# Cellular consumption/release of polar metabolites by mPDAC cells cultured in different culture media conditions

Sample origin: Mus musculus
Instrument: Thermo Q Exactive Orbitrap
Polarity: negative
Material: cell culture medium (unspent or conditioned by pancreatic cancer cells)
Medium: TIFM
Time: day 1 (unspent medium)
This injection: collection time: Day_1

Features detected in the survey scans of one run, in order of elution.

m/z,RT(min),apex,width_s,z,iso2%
191.038,12.78,1.8e5,15,-,-
112.013,12.78,1.7e5,17,-,-
159.533,12.78,7.0e4,22,-,-
159.416,12.78,6.6e4,13,-,-
436.949,12.78,5.5e4,8,-,-
167.043,12.78,5.4e4,6,-,-
188.418,12.78,5.2e4,19,-,-
138.045,12.78,4.9e4,6,-,-
166.980,12.78,4.3e4,11,-,-
74.531,12.78,4.1e4,10,-,-
85.210,12.78,4.0e4,7,-,-
115.991,12.78,3.8e4,13,-,-
94.773,12.78,3.7e4,19,-,-
85.221,12.78,3.7e4,14,-,-
79.106,12.78,3.7e4,18,-,-
72.391,12.78,3.3e4,18,-,-
97.989,12.78,3.3e4,21,-,-
113.226,12.78,3.2e4,16,-,-
123.869,12.78,3.1e4,17,-,-
133.802,12.78,2.8e4,20,-,-
73.602,12.78,2.5e4,14,-,-
383.050,12.80,1.8e5,10,-,-
194.028,12.80,1.7e5,18,-,-
231.001,12.80,1.2e5,12,-,-
334.992,12.80,7.9e4,7,-,-
523.373,12.80,6.8e4,16,-,-
188.437,12.80,5.9e4,6,-,-
586.758,12.80,5.4e4,11,-,-
287.176,12.80,5.0e4,13,-,-
232.614,12.80,5.0e4,8,-,-
86.033,12.80,4.2e4,10,-,-
128.692,12.80,4.1e4,18,-,-
136.087,12.80,3.9e4,20,-,-
99.418,12.80,3.7e4,15,-,-
97.521,12.80,3.7e4,18,-,-
484.928,12.80,3.6e4,7,-,-
74.221,12.80,3.5e4,17,-,-
81.197,12.80,3.3e4,17,-,-
165.601,12.80,3.0e4,14,-,-
74.224,12.80,2.8e4,22,-,-
212.991,12.82,2.1e5,13,-,-
637.891,12.82,1.1e5,22,-,-
232.990,12.82,8.0e4,11,-,-
423.937,12.82,7.5e4,27,-,-
294.400,12.82,5.2e4,21,-,-
250.852,12.82,5.2e4,19,-,-
92.470,12.82,4.6e4,21,-,-
264.922,12.82,4.6e4,17,-,-
109.795,12.82,4.6e4,17,-,-
506.354,12.82,4.3e4,21,-,-
115.987,12.82,4.3e4,13,-,-
608.036,12.82,4.1e4,7,-,-
119.313,12.82,4.1e4,17,-,-
464.242,12.82,4.1e4,10,-,-
108.137,12.82,4.1e4,20,-,-
119.946,12.82,3.9e4,18,-,-
192.244,12.82,3.9e4,20,-,-
158.589,12.82,3.7e4,23,-,-
81.552,12.82,3.6e4,22,-,-
86.409,12.82,3.6e4,16,-,-
117.436,12.82,3.5e4,19,-,-
82.637,12.82,3.4e4,18,-,-
85.205,12.82,3.4e4,17,-,-
90.019,12.82,3.1e4,25,-,-
85.233,12.82,3.0e4,12,-,-
143.302,12.82,2.9e4,10,-,-
74.207,12.82,2.8e4,17,-,-
87.592,12.82,2.7e4,14,-,-
152.012,12.82,2.7e4,21,-,-
196.038,12.84,2.7e5,17,-,-
250.988,12.84,6.9e4,18,-,-
216.021,12.84,6.2e4,18,-,-
469.738,12.84,5.6e4,14,-,-
350.360,12.84,5.6e4,20,-,-
168.752,12.84,5.4e4,20,-,-
137.993,12.84,5.1e4,20,-,-
667.683,12.84,5.1e4,11,-,-
271.320,12.84,4.3e4,21,-,-
92.471,12.84,4.3e4,8,-,-
149.317,12.84,4.1e4,21,-,-
395.751,12.84,4.1e4,11,-,-
88.770,12.84,3.8e4,14,-,-
312.352,12.84,3.8e4,10,-,-
88.005,12.84,3.7e4,11,-,-
104.414,12.84,3.6e4,22,-,-
89.206,12.84,3.2e4,18,-,-
90.031,12.84,3.0e4,12,-,-
121.884,12.84,2.9e4,15,-,-
74.219,12.84,2.8e4,12,-,-
217.018,12.86,1.8e5,17,-,-
159.476,12.86,1.2e5,12,-,-
295.999,12.86,7.9e4,14,-,-
405.032,12.86,7.5e4,11,-,-
662.400,12.86,6.5e4,18,-,-
155.000,12.86,6.0e4,20,-,-
184.704,12.86,5.4e4,17,-,-
166.995,12.86,4.0e4,11,-,-
152.924,12.86,3.7e4,15,-,-
167.052,12.86,3.6e4,11,-,-
146.692,12.86,3.4e4,21,-,-
71.795,12.86,3.1e4,15,-,-
102.876,12.86,2.8e4,11,-,-
191.036,12.88,2.2e5,21,-,-
213.003,12.88,2.0e5,15,-,-
301.903,12.88,4.8e4,17,-,-
360.118,12.88,4.3e4,16,-,-
256.744,12.88,3.9e4,23,-,-
115.979,12.88,3.7e4,10,-,-
115.603,12.88,3.7e4,18,-,-
74.843,12.88,3.5e4,8,-,-
179.924,12.88,3.2e4,15,-,-
93.007,12.88,3.2e4,13,-,-
107.594,12.88,3.2e4,24,-,-
191.046,12.90,2.7e5,15,-,-
147.031,12.90,1.8e5,24,-,-
753.676,12.90,6.1e4,24,-,-
159.535,12.90,4.8e4,12,-,-
103.898,12.90,2.4e4,10,-,-
191.054,12.92,1.0e5,5,-,-
234.986,12.92,6.6e4,15,-,-
94.977,12.92,4.6e4,20,-,-
91.041,12.92,3.7e4,5,-,-
131.000,12.92,3.2e4,11,-,-
423.950,12.94,6.1e4,5,-,-
211.057,12.94,5.9e4,8,-,-
172.972,12.94,5.0e4,20,-,-
611.151,12.94,2.7e4,10,-,-
115.004,12.96,5.9e4,17,-,-
140.013,12.96,3.4e4,28,-,-
753.659,12.96,3.4e4,10,-,-
88.041,12.96,2.3e4,23,-,-
137.029,12.98,5.8e4,26,-,-
76.342,12.98,2.3e4,26,-,-
85.192,12.98,2.2e4,14,-,-
81.046,13.00,2.4e4,17,-,-
105.039,13.02,3.1e4,5,-,-
216.983,13.02,2.6e4,8,-,-
118.052,13.02,2.6e4,26,-,-
136.100,13.04,2.5e5,13,-,-
143.036,13.04,4.5e4,41,-,-
285.157,13.04,2.7e4,12,-,-
107.935,13.04,2.4e4,64,-,-
191.063,13.04,2.1e4,12,-,-
116.036,13.04,2.1e4,47,-,-
132.869,13.04,2.0e4,33,-,-
76.971,13.06,2.6e5,18,-,-
305.050,13.06,1.7e5,22,-,-
115.005,13.06,5.0e4,13,-,-
141.021,13.06,2.6e4,4,-,-
215.067,13.06,2.5e4,6,-,-
272.073,13.08,2.7e4,13,-,-
172.966,13.10,3.0e4,28,-,-
334.992,13.10,2.8e4,7,-,-
171.076,13.12,2.5e4,16,-,-
94.978,13.16,9.4e4,18,-,-
310.067,13.16,3.2e4,20,-,-
262.955,13.16,3.1e4,22,-,-
662.403,13.16,2.2e4,21,-,-
865.171,13.16,2.2e4,7,-,-
156.079,13.18,3.7e4,54,-,-
120.013,13.18,2.3e4,98,-,-
103.005,13.20,2.1e4,30,-,-
87.009,13.22,1.2e5,21,-,-
210.974,13.22,3.3e4,37,-,-
398.876,13.22,2.5e4,18,-,-
191.058,13.22,2.5e4,13,-,-
200.953,13.22,2.0e4,23,-,-
115.922,13.22,2.0e4,17,-,-
423.940,13.24,4.4e4,8,-,-
295.999,13.24,3.2e4,16,-,-
224.918,13.24,2.7e4,61,-,-
436.138,13.26,6.4e4,12,-,-
123.990,13.26,2.1e4,87,-,-
154.967,13.28,8.6e4,15,-,-
188.419,13.28,2.1e4,27,-,-
159.418,13.28,1.9e4,29,-,-
94.972,13.30,4.4e4,36,-,-
104.004,13.30,3.2e4,7,-,-
335.905,13.30,2.3e4,50,-,-
480.155,13.32,3.4e4,11,-,-
450.951,13.32,2.8e4,29,-,-
172.972,13.34,4.8e4,18,-,-
200.988,13.34,2.9e4,45,-,-
423.949,13.34,2.5e4,5,-,-
158.011,13.34,2.5e4,36,-,-
134.019,13.36,2.8e4,41,-,-
204.915,13.36,2.2e4,75,-,-
124.041,13.36,2.0e4,57,-,-
294.403,13.38,1.9e4,80,-,-
288.952,13.40,3.6e4,19,-,-
104.004,13.42,4.1e4,12,-,-
118.952,13.42,2.6e4,51,-,-
297.975,13.42,2.2e4,64,-,-
172.951,13.46,4.3e4,29,-,-
277.966,13.46,3.3e4,46,-,-
637.912,13.46,2.8e4,24,-,-
334.987,13.46,2.1e4,8,-,-
158.945,13.48,3.3e4,46,-,-
564.241,13.48,3.0e4,25,-,-
468.110,13.48,2.3e4,8,-,-
115.005,13.50,4.6e4,28,-,-
172.967,13.50,4.0e4,24,-,-
135.032,13.50,2.3e4,34,-,-
159.476,13.52,3.8e4,8,-,-
94.973,13.52,3.6e4,13,-,-
348.915,13.52,2.9e4,21,-,-
178.027,13.52,2.3e4,9,-,-
89.044,13.54,2.4e4,18,-,-
662.406,13.54,2.2e4,23,-,-
350.364,13.54,2.1e4,63,-,-
174.949,13.56,7.2e4,51,-,-
252.926,13.56,5.4e4,42,-,-
330.904,13.56,2.1e4,45,-,-
115.922,13.58,2.1e4,16,-,-
297.920,13.58,2.0e4,30,-,-
407.905,13.60,3.1e4,26,-,-
88.512,13.60,2.2e4,23,-,-
135.032,13.60,2.1e4,19,-,-
102.188,13.60,2.1e4,11,-,-
78.919,13.62,4.8e4,47,-,-
172.952,13.64,4.7e4,18,-,-
137.942,13.64,3.4e4,27,-,-
637.884,13.64,2.5e4,28,-,-
227.131,13.64,2.3e4,50,-,-
334.961,13.64,2.2e4,7,-,-
408.903,13.66,2.5e4,28,-,-
294.891,13.66,2.0e4,47,-,-
477.086,13.68,2.4e4,35,-,-
474.846,13.68,2.2e4,33,-,-
105.039,13.68,2.1e4,44,-,-
466.873,13.68,2.0e4,36,-,-
253.886,13.70,2.3e4,66,-,-
143.073,13.70,2.2e4,48,-,-
337.901,13.70,2.0e4,39,-,-
562.862,13.72,3.0e4,35,-,-
102.188,13.72,1.9e4,5,-,-
135.946,13.74,7.4e4,39,-,-
241.059,13.74,6.0e4,13,-,-
485.883,13.74,2.0e4,24,-,-
127.949,13.74,2.0e4,38,-,-
311.171,13.76,2.5e4,40,-,-
256.881,13.76,2.0e4,23,-,-
317.851,13.79,3.1e4,13,-,-
325.187,13.79,2.3e4,33,-,-
386.037,13.79,2.2e4,12,-,-
137.988,13.79,2.0e4,62,-,-
320.853,13.81,2.8e4,21,-,-
340.995,13.81,2.4e4,22,-,-
406.906,13.83,1.5e5,40,-,-
484.884,13.83,8.6e4,32,-,-
115.005,13.83,4.0e4,16,-,-
94.974,13.83,3.6e4,11,-,-
102.188,13.83,2.1e4,22,-,-
95.985,13.83,2.0e4,24,-,-
159.476,13.85,3.7e4,70,-,-
414.879,13.85,3.2e4,38,-,-
137.029,13.85,3.1e4,23,-,-
637.901,13.85,3.0e4,22,-,-
486.881,13.85,2.0e4,27,-,-
94.994,13.87,1.1e5,4,-,-
423.980,13.87,2.8e4,9,-,-
314.850,13.89,2.7e4,29,-,-
76.971,13.91,2.5e5,5,-,-
240.873,13.91,1.2e5,50,-,-
238.872,13.91,8.9e4,46,-,-
237.873,13.91,7.9e4,33,-,-
104.004,13.91,4.6e4,25,-,-
312.852,13.91,3.9e4,35,-,-
242.875,13.93,6.2e4,25,-,-
239.873,13.93,5.0e4,39,-,-
315.851,13.93,4.8e4,29,-,-
371.871,13.93,2.3e4,69,-,-
334.962,13.93,2.2e4,8,-,-
172.972,13.95,6.6e4,32,-,-
236.872,13.95,5.3e4,31,-,-
209.069,13.95,2.3e4,35,-,-
234.874,13.97,7.8e4,45,-,-
316.850,13.97,4.0e4,44,-,-
164.037,13.97,2.1e4,87,-,-
662.395,13.97,2.1e4,23,-,-
318.851,13.99,5.9e4,38,-,-
236.955,13.99,5.7e4,63,-,-
75.009,13.99,3.5e4,11,-,-
423.927,13.99,3.5e4,10,-,-
131.047,13.99,2.1e4,35,-,-
172.953,14.01,8.1e4,12,-,-
172.967,14.01,4.7e4,13,-,-
137.992,14.01,2.9e4,87,-,-
391.912,14.01,2.5e4,27,-,-
325.086,14.03,4.5e4,19,-,-
185.092,14.05,2.5e4,25,-,-
241.088,14.05,2.2e4,12,-,-
229.082,14.05,2.1e4,30,-,-
319.066,14.07,2.4e5,19,1,7
172.967,14.07,5.1e4,15,-,-
175.956,14.07,3.8e4,39,-,-
172.971,14.09,6.1e4,12,-,-
397.044,14.09,4.6e4,17,-,-
237.952,14.09,4.5e4,28,-,-
131.995,14.09,2.5e4,45,-,-
523.385,14.09,2.0e4,16,-,-
151.120,14.11,1.5e5,18,-,-
172.952,14.11,7.2e4,44,-,-
159.475,14.11,3.6e4,11,-,-
314.933,14.11,2.5e4,34,-,-
423.979,14.11,2.4e4,7,-,-
408.668,14.13,2.2e4,65,-,-
277.934,14.13,2.2e4,27,-,-
398.876,14.13,2.0e4,16,-,-
159.417,14.13,2.0e4,46,-,-
357.030,14.13,2.0e4,22,-,-
313.934,14.17,1.4e5,71,-,-
94.994,14.17,1.1e5,5,-,-
154.063,14.19,3.4e4,13,-,-
227.131,14.19,2.0e4,10,-,-
162.962,14.21,5.6e4,86,-,-
159.479,14.21,3.6e4,24,-,-
83.037,14.21,2.0e4,54,-,-
335.905,14.21,2.0e4,33,-,-
115.005,14.23,4.6e4,30,-,-
637.911,14.23,3.0e4,16,-,-
297.920,14.23,2.2e4,35,-,-
272.924,14.25,2.3e4,83,-,-
94.994,14.27,1.2e5,11,-,-
104.004,14.27,3.3e4,6,-,-
412.095,14.27,2.7e4,37,-,-
172.938,14.27,2.1e4,23,-,-
364.892,14.29,2.4e4,23,-,-
553.708,14.33,2.3e4,10,-,-
484.884,14.35,6.8e4,19,1,-
337.901,14.35,2.3e4,21,-,-
334.961,14.35,2.3e4,7,-,-
188.416,14.35,2.0e4,8,-,-
523.376,14.35,1.9e4,19,-,-
96.010,14.37,1.0e5,54,-,-
135.946,14.37,5.6e4,19,-,-
423.934,14.37,3.6e4,28,-,-
172.967,14.39,4.5e4,11,-,-
408.903,14.41,2.2e4,7,-,-
94.994,14.43,1.4e5,7,-,-
562.862,14.43,2.2e4,19,-,-
215.966,14.43,2.2e4,67,-,-
662.395,14.45,1.9e4,8,-,-
172.972,14.49,7.0e4,19,-,-
136.938,14.49,3.6e4,53,-,-
100.005,14.53,1.9e4,55,-,-
115.005,14.55,4.5e4,13,-,-
180.123,14.57,4.1e4,18,-,-
159.532,14.57,2.1e4,27,-,-
263.109,14.59,5.0e4,18,-,-
285.091,14.59,3.8e4,21,-,-
178.123,14.61,1.2e5,19,-,-
234.931,14.61,3.1e4,33,-,-
172.981,14.61,2.2e4,25,-,-
172.952,14.63,7.8e4,43,-,-
381.242,14.63,4.0e4,17,-,-
307.073,14.63,3.9e4,26,-,-
637.887,14.65,3.4e4,12,-,-
865.174,14.65,2.1e4,12,-,-
136.100,14.67,1.3e5,14,-,-
172.967,14.67,5.7e4,14,-,-
104.004,14.67,4.1e4,16,-,-
74.025,14.67,1.9e4,56,-,-
172.971,14.69,7.2e4,12,-,-
241.101,14.69,5.9e4,19,-,-
115.005,14.69,4.6e4,16,-,-
359.259,14.69,3.2e4,14,-,-
188.419,14.69,2.2e4,8,-,-
334.962,14.69,2.0e4,8,-,-
201.108,14.71,1.6e5,21,-,-
173.106,14.71,4.3e4,21,-,-
159.068,14.71,2.1e4,30,-,-
94.994,14.73,1.7e5,11,-,-
172.952,14.73,6.2e4,40,-,-
662.404,14.73,2.1e4,19,-,-
315.930,14.75,2.4e4,58,-,-
116.026,14.75,2.3e4,77,-,-
637.875,14.77,2.7e4,7,-,-
553.760,14.77,2.1e4,10,-,-
124.008,14.79,1.0e5,41,-,-
256.238,14.79,2.2e4,62,-,-
334.988,14.79,2.1e4,10,-,-
423.968,14.81,3.2e4,10,-,-
172.978,14.81,1.9e4,13,-,-
194.898,14.83,3.4e4,16,-,-
364.892,14.83,2.3e4,10,-,-
143.073,14.85,2.2e4,74,-,-
94.994,14.91,1.5e5,11,-,-
159.474,14.91,3.7e4,24,-,-
257.927,14.91,2.1e4,168,-,-
222.917,14.91,1.9e4,35,-,-
123.990,14.93,2.1e4,10,-,-
112.041,14.95,2.3e4,7,-,-
115.005,14.97,3.3e4,13,-,-
334.899,14.97,2.1e4,11,-,-
368.875,15.01,5.9e4,58,-,-
334.958,15.01,2.3e4,7,-,-
118.934,15.01,2.2e4,71,-,-
350.361,15.01,2.1e4,102,-,-
662.395,15.01,2.0e4,23,-,-
